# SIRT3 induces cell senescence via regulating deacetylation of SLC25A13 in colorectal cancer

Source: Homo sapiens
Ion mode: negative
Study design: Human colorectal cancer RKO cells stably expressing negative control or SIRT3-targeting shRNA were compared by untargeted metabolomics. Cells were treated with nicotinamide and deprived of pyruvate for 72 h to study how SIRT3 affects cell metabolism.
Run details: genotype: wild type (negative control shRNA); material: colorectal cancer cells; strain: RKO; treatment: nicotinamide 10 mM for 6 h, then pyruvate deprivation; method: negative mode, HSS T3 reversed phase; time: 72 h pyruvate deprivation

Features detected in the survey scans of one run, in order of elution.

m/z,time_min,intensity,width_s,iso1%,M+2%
146.9367,0.15,3.5e6,6,-,-
241.8976,0.25,1.0e7,36,-,-
146.9368,0.25,4.0e6,4,-,-
224.9074,0.27,3.2e6,33,-,-
89.0225,0.29,1.5e7,6,-,-
89.0226,0.47,1.2e7,12,-,-
88.9862,0.48,1.5e7,9,-,-
88.9862,0.55,1.4e7,28,-,-
158.9768,0.66,3.9e7,6,2,15
272.9579,0.66,2.6e7,4,26,27
304.9076,0.66,8.1e6,5,16,22
289.9479,0.66,7.1e6,4,-,-
386.9378,0.66,5.6e6,4,-,-
159.9775,0.66,4.5e6,6,13,-
130.9818,0.66,4.5e6,4,15,14
175.9670,0.66,3.6e6,5,12,15
275.9048,0.66,3.2e6,5,14,13
290.9481,0.66,2.4e6,4,-,-
226.9645,0.70,1.5e7,4,11,14
294.9520,0.71,1.5e7,4,-,-
566.9007,0.71,4.9e6,4,-,-
634.8879,0.71,3.5e6,4,29,18
702.8752,0.71,2.7e6,4,23,16
770.8622,0.71,2.1e6,4,-,-
246.9435,0.72,2.3e6,4,-,-
781.8596,0.72,1.9e6,4,-,-
316.9464,0.75,1.2e8,4,6,2
384.9337,0.75,9.0e7,4,8,-
248.9591,0.75,9.0e7,4,5,2
452.9210,0.75,8.1e7,4,8,3
520.9081,0.75,6.6e7,4,9,-
588.8953,0.75,5.6e7,4,11,-
180.9713,0.75,3.9e7,5,3,1
656.8825,0.75,3.7e7,4,-,-
724.8696,0.75,3.0e7,4,-,-
792.8568,0.75,1.9e7,4,-,-
536.8819,0.75,1.4e7,4,-,-
468.8946,0.75,1.4e7,4,9,-
604.8690,0.75,1.3e7,4,-,-
400.9074,0.75,1.1e7,4,8,-
672.8563,0.75,1.1e7,4,-,-
740.8435,0.75,9.6e6,4,-,-
332.9204,0.75,9.3e6,4,-,-
808.8306,0.75,6.8e6,4,-,-
264.9332,0.75,4.6e6,5,-,-
314.9310,0.75,3.4e6,4,-,-
112.9837,0.77,1.6e8,5,2,1
128.9577,0.77,2.1e6,5,-,-
164.9553,0.78,5.3e7,3,-,-
78.9572,0.78,3.9e7,3,-,-
259.0213,0.78,1.6e7,3,-,-
327.0086,0.78,3.7e6,3,-,-
102.9550,0.80,5.9e7,3,-,-
244.8964,0.80,1.1e7,3,-,-
222.9143,0.80,8.3e6,3,-,-
312.8839,0.80,6.9e6,3,-,-
306.9179,0.80,6.6e6,4,-,-
290.9020,0.80,4.2e6,3,-,-
246.8935,0.80,3.5e6,3,-,-
224.9114,0.80,3.0e6,3,-,-
342.8731,0.80,3.0e6,3,-,-
374.9047,0.80,2.6e6,4,-,-
308.9149,0.80,2.5e6,5,-,-
228.9016,0.81,1.1e7,3,-,-
238.9304,0.81,9.2e6,3,-,-
346.8158,0.81,8.2e6,3,-,-
170.9425,0.81,6.8e6,3,-,-
240.9275,0.81,3.1e6,3,-,-
94.9232,0.83,8.8e7,3,-,-
278.8286,0.83,2.3e7,3,-,-
276.8315,0.83,1.8e7,3,-,-
218.8727,0.83,1.1e7,3,-,-
220.8697,0.83,1.0e7,3,-,-
280.8257,0.83,1.0e7,3,-,-
336.7872,0.83,7.1e6,4,-,-
160.9136,0.83,7.1e6,3,-,-
344.8187,0.83,6.7e6,3,-,-
225.0602,0.83,6.3e6,3,-,-
162.9107,0.83,5.1e6,3,-,-
334.7900,0.83,4.8e6,4,-,-
338.7840,0.83,4.8e6,4,-,-
294.8025,0.83,4.2e6,3,-,-
222.8668,0.83,3.6e6,3,-,-
292.8056,0.83,3.2e6,3,-,-
452.7043,0.83,2.9e6,4,-,-
464.7299,0.83,2.5e6,3,-,-
161.9922,0.83,2.4e6,3,-,-
352.7610,0.83,2.1e6,3,-,-
296.7996,0.83,1.9e6,3,-,-
282.8227,0.83,1.9e6,4,-,-
354.7787,0.83,1.8e6,4,-,-
340.7810,0.83,1.8e6,3,-,-
92.9262,0.84,1.3e8,4,-,-
154.0604,0.84,1.8e7,3,-,-
96.9202,0.84,1.5e7,5,-,-
124.0055,0.84,1.5e7,4,-,-
104.0335,0.84,8.2e6,3,-,-
272.7940,0.84,6.0e6,4,-,-
352.7816,0.84,4.3e6,5,-,-
386.7139,0.84,4.1e6,3,-,-
410.7401,0.84,3.8e6,3,-,-
394.7456,0.84,3.7e6,4,-,-
350.7847,0.84,3.2e6,5,-,-
454.7013,0.84,3.2e6,3,-,-
562.5858,0.84,3.1e6,3,-,-
442.6750,0.84,3.1e6,3,-,-
468.6984,0.84,2.8e6,4,-,-
558.5917,0.84,2.5e6,3,-,-
470.6953,0.84,2.3e6,3,-,-
396.7424,0.84,2.3e6,3,-,-
412.7370,0.84,2.2e6,4,-,-
392.7504,0.84,2.1e6,4,-,-
510.6628,0.84,2.0e6,3,-,-
526.6569,0.84,1.9e6,3,-,-
578.5601,0.84,1.9e6,3,-,-
268.7999,0.86,2.9e7,4,-,-
270.7970,0.86,1.9e7,4,-,-
266.8028,0.86,1.7e7,4,-,-
152.8819,0.86,1.6e7,5,-,-
150.8848,0.86,1.4e7,5,-,-
210.8409,0.86,1.0e7,5,-,-
326.7583,0.86,8.9e6,4,-,-
272.8415,0.86,8.6e6,5,-,-
270.8444,0.86,8.2e6,5,-,-
203.0190,0.86,8.2e6,3,-,-
330.7999,0.86,7.9e6,4,-,-
208.8438,0.86,7.7e6,4,-,-
328.7554,0.86,7.1e6,4,-,-
328.8028,0.86,7.1e6,4,-,-
388.7584,0.86,6.9e6,3,-,-
131.0444,0.86,6.1e6,4,-,-
154.8789,0.86,5.4e6,5,-,-
212.8379,0.86,5.0e6,5,-,-
502.6307,0.86,4.9e6,3,-,-
284.7738,0.86,4.8e6,5,-,-
324.7613,0.86,4.6e6,4,-,-
384.7168,0.86,4.4e6,3,-,-
386.7614,0.86,4.3e6,3,-,-
332.7970,0.86,4.1e6,4,-,-
444.6722,0.86,4.1e6,3,-,-
390.7555,0.86,3.8e6,3,-,-
560.5888,0.86,3.7e6,3,-,-
173.1027,0.86,3.6e6,4,-,-
504.6278,0.86,3.6e6,3,-,-
286.7709,0.86,3.3e6,5,-,-
108.9001,0.86,3.1e6,10,-,-
282.7767,0.86,3.0e6,4,-,-
500.6334,0.86,2.8e6,3,-,-
330.7525,0.86,2.7e6,3,-,-
318.9365,0.86,2.6e6,3,-,-
274.8386,0.86,2.4e6,7,-,-
576.5628,0.86,2.3e6,3,-,-
446.6692,0.86,2.3e6,3,-,-
342.7321,0.86,2.2e6,3,-,-
388.7109,0.86,2.0e6,3,-,-
408.7432,0.86,2.0e6,4,-,-
110.8971,0.86,2.0e6,10,-,-
181.9644,0.86,2.0e6,6,-,-
344.7292,0.86,1.9e6,3,-,-
145.0601,0.87,9.8e7,3,6,-
132.0284,0.87,2.7e7,3,5,-
118.0491,0.87,2.1e7,4,6,-
181.0369,0.87,8.3e6,3,-,-
275.0529,0.87,6.1e6,4,-,-
260.9780,0.87,4.7e6,3,-,-
127.0495,0.87,4.7e6,3,-,-
176.0079,0.87,4.6e6,3,-,-
205.0160,0.87,3.2e6,3,-,-
183.0339,0.87,3.1e6,3,-,-
262.9751,0.87,3.1e6,3,-,-
197.9689,0.87,3.0e6,5,-,-
390.8028,0.87,2.9e6,8,-,-
189.9873,0.87,2.5e6,6,-,-
392.7998,0.87,2.2e6,8,-,-
215.0313,0.88,1.0e8,4,7,34
225.9850,0.88,3.6e7,4,5,31
160.8402,0.88,1.6e7,7,-,-
212.8854,0.88,1.2e7,8,-,-
292.0711,0.88,1.1e7,4,-,-
345.9438,0.88,1.0e7,3,6,34
283.9439,0.88,9.5e6,3,-,-
214.0471,0.88,7.3e6,6,-,-
285.9409,0.88,6.4e6,3,-,-
242.0786,0.88,6.2e6,4,-,-
403.9022,0.88,4.9e6,3,-,-
359.0434,0.88,4.6e6,3,-,-
354.0711,0.88,4.5e6,4,-,-
217.0468,0.88,4.5e6,2,-,-
140.0100,0.88,4.4e6,6,-,-
261.9619,0.88,4.3e6,3,-,-
294.0681,0.88,4.1e6,4,-,-
165.0387,0.88,3.9e6,5,-,-
263.9590,0.88,3.5e6,3,-,-
241.9590,0.88,3.4e6,3,-,-
88.0385,0.88,3.2e6,6,-,-
405.8990,0.88,3.0e6,3,-,-
248.8623,0.88,2.7e6,7,-,-
343.8991,0.88,2.4e6,2,-,-
168.0414,0.88,2.2e6,5,-,-
265.0195,0.88,2.2e6,4,-,-
